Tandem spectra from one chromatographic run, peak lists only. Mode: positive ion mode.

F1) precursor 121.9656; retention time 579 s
121.9652[999],122.0712[105],122.0999[81]

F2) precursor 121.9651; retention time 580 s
103.9563[220],121.9657[999]

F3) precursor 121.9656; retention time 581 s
95.0609[100],121.9675[999]

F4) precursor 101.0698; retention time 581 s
100.0739[158],101.0699[999],101.1071[41],101.1274[20]

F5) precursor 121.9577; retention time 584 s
80.9484[679],106.0715[999]

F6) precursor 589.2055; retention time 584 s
224.8761[149],237.0236[195],302.2812[172],366.2745[172],450.9954[155],467.2592[161],530.8423[166],586.3715[155],587.3239[166],587.5450[999]

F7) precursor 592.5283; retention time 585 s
291.1899[81],310.3032[113],409.9859[83],454.9954[98],574.0236[78],589.4060[113],589.5512[104],590.3730[173],590.4623[206],592.5341[999]

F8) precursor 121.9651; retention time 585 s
81.0666[41],121.9650[999]

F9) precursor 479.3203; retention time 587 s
98.9822[161],165.9292[63],227.9547[67],267.1740[78],311.1332[124],357.2767[67],417.2197[59],435.3539[72],477.2928[70],479.3191[999]

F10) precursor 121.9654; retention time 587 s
98.9500[46],121.9661[999]

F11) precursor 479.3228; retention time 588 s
98.9850[91],120.9791[62],124.9364[82],182.8907[47],298.0138[53],311.1416[135],353.2622[51],392.2690[53],477.2097[75],479.3247[999]

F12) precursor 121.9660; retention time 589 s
81.0689[38],95.0612[26],107.0596[31],121.9646[999]

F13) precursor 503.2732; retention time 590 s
168.0799[97],184.8902[76],191.0165[76],202.0508[82],297.1636[79],334.0154[85],353.6633[94],412.8752[70],501.3423[240],503.2795[999]

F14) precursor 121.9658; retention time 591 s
82.0673[52],121.9657[999]

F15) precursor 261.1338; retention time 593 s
90.9772[83],126.0283[31],131.0371[41],179.0814[30],193.0045[30],259.1067[51],259.2769[27],261.1309[999]

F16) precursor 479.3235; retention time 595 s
98.9858[79],124.9396[33],226.9496[54],232.0509[38],243.9454[37],308.8141[29],311.1373[123],312.1364[28],421.1886[28],479.3241[999]

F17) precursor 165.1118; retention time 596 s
80.9471[125],81.0411[69],83.0575[77],84.0435[152],109.0382[66],118.0746[133],120.0772[55],124.0853[999],125.0707[285],165.1119[581]

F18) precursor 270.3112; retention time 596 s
85.0986[373],128.1542[491],135.0038[373],148.0880[423],184.8869[508],197.1006[440],211.0403[390],230.1393[999],231.1256[508],233.0214[390]

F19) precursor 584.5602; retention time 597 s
268.2994[119],280.2982[243],282.2801[173],298.3095[456],299.3187[213],340.3284[115],566.5540[400],567.5614[175],582.8546[140],584.5647[999]

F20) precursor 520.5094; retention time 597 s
176.1394[47],252.2758[122],264.2690[999],265.2714[154],282.2772[114],283.2818[55],479.3251[147],517.3500[78],518.3372[58],520.5117[549]

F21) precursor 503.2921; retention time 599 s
80.9496[217],168.0382[293],169.1268[189],264.2673[405],355.1790[189],366.9694[217],437.1977[265],487.3123[203],500.3627[251],501.3372[999]

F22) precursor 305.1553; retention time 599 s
90.9770[96],147.0159[55],190.0137[66],212.2285[66],226.0070[87],265.2336[57],275.1389[64],303.1342[94],303.3180[78],305.1576[999]

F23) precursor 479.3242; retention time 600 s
87.9781[30],98.9826[101],167.0599[33],216.1029[34],240.9658[30],256.9570[29],311.1437[59],329.2010[31],476.3247[32],479.3259[999]

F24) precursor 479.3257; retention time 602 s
98.9812[105],147.0122[45],176.1495[33],195.9707[36],244.8426[35],245.0981[50],311.1383[51],335.0283[35],344.2522[45],479.3250[999]

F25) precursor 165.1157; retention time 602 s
83.0584[182],124.0841[999],125.0696[137],147.0952[87],148.0860[481]

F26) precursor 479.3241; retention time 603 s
98.9845[114],124.9356[50],195.0100[49],201.1260[46],289.2870[50],299.1927[44],311.1412[71],312.1508[47],477.4167[60],479.3225[999]

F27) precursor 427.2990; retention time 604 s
90.9747[999],146.9122[325],170.0296[301],177.0080[301],183.1781[313],239.1606[409],263.0018[361],263.1601[361],309.2721[301],425.3457[325]

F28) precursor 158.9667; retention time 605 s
90.9764[999],117.0447[51],143.0648[41]

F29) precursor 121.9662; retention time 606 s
103.9512[16],105.0672[23],107.0577[19],108.9457[15],121.9652[999]

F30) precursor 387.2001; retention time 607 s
216.9220[57],251.1213[52],262.9170[52],283.1496[99],321.1500[71],344.1749[47],371.2262[71],385.2527[342],385.2948[94],387.2003[999]

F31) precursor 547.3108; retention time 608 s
170.0268[71],245.0097[64],479.2685[108],479.3245[999],480.3290[195],507.2387[69],545.3583[190],545.3994[118],545.5041[159],547.3129[146]

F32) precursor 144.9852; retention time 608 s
121.9656[999],123.9640[28],131.9608[129]

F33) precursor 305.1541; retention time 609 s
84.0467[64],87.9761[88],91.0553[92],104.0114[76],113.0607[90],135.0062[56],184.8863[60],190.0179[97],212.2314[150],305.1560[999]

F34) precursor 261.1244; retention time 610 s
90.9750[999],126.0254[310],172.1124[356],186.0612[253],189.0908[379],190.9523[390],191.8990[287],215.0655[287],243.8857[218],245.1412[253]

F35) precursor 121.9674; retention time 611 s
98.9502[36],121.9663[999]

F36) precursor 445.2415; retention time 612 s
90.9780[54],242.9178[58],255.0065[54],274.1688[56],383.0959[78],399.2386[91],443.2483[85],443.2974[312],443.3282[289],445.2386[999]

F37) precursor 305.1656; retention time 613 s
91.0508[500],104.0069[999],169.0376[500],194.0715[500],212.2360[923],213.2423[711],225.1316[576],235.0545[750],246.1892[538],303.1434[634]

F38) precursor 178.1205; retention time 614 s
119.0512[999],120.0476[510],151.1243[510],164.1083[446]

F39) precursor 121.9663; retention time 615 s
83.0595[24],95.0529[22],106.0644[24],121.9657[999]

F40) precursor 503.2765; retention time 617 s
90.9722[444],175.0380[394],185.8886[321],208.8949[370],225.1084[345],226.9530[641],369.0102[407],457.2690[814],501.3282[691],501.3786[999]

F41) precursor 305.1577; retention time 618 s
87.9802[104],101.0740[53],113.0572[63],151.0114[49],190.0224[76],212.2380[257],213.2401[55],215.0133[55],303.1445[84],305.1579[999]

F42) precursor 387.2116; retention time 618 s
80.9477[240],82.9439[158],216.9236[303],218.9194[171],267.1914[158],320.9582[171],340.9229[133],341.1986[367],347.0369[152],385.2544[999]

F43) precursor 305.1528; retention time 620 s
92.0568[50],166.0976[56],168.0402[149],170.0183[72],170.9636[42],183.0369[50],190.0146[97],200.8603[35],212.2381[130],305.1544[999]

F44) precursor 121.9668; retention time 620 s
121.0760[29],121.9662[999],122.0612[37],122.0743[62],122.0953[183]

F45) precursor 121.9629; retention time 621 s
82.0636[47],95.0605[50],103.9555[40],121.9655[999]

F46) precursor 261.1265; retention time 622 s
90.9767[97],144.9833[55],190.9967[46],214.0047[60],214.0994[69],215.1172[58],261.1290[999]

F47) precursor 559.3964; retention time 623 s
114.0228[534],123.0901[431],124.0882[517],354.0147[568],354.0714[448],390.9467[500],515.3202[999],516.3269[517],536.9908[534],557.3638[585]

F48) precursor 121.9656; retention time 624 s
82.0629[48],121.9655[999]

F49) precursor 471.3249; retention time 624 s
79.0544[82],80.9501[106],89.0555[121],102.0677[103],133.0839[85],198.9876[94],233.0323[112],268.9544[100],425.3323[124],471.3311[999]

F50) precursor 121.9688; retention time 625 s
98.9508[26],121.9658[999]

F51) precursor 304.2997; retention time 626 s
91.0536[141],105.0040[125],151.0136[231],169.0486[80],171.0914[110],195.0652[161],212.2246[80],302.2068[80],302.2952[166],304.3029[999]

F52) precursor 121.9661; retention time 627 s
98.9462[56],103.9555[37],106.0632[32],121.9654[999]

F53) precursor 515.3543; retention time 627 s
101.0602[45],140.9732[63],142.9417[50],184.8900[55],209.0735[46],226.9496[58],306.6927[48],439.0724[68],513.4073[56],515.3521[999]

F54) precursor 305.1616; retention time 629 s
87.9785[620],90.9691[299],91.0525[528],190.0255[597],190.9949[391],212.2369[999],213.2343[391],227.1216[322],260.2246[322],303.1434[827]

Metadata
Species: Homo sapiens
Mass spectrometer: maXis impact HD
Method: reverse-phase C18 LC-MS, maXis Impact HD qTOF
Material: stool (fecal swab)
Extract: 90% ethanol-water
Title: American Gut Phase 1 - Metabolomics
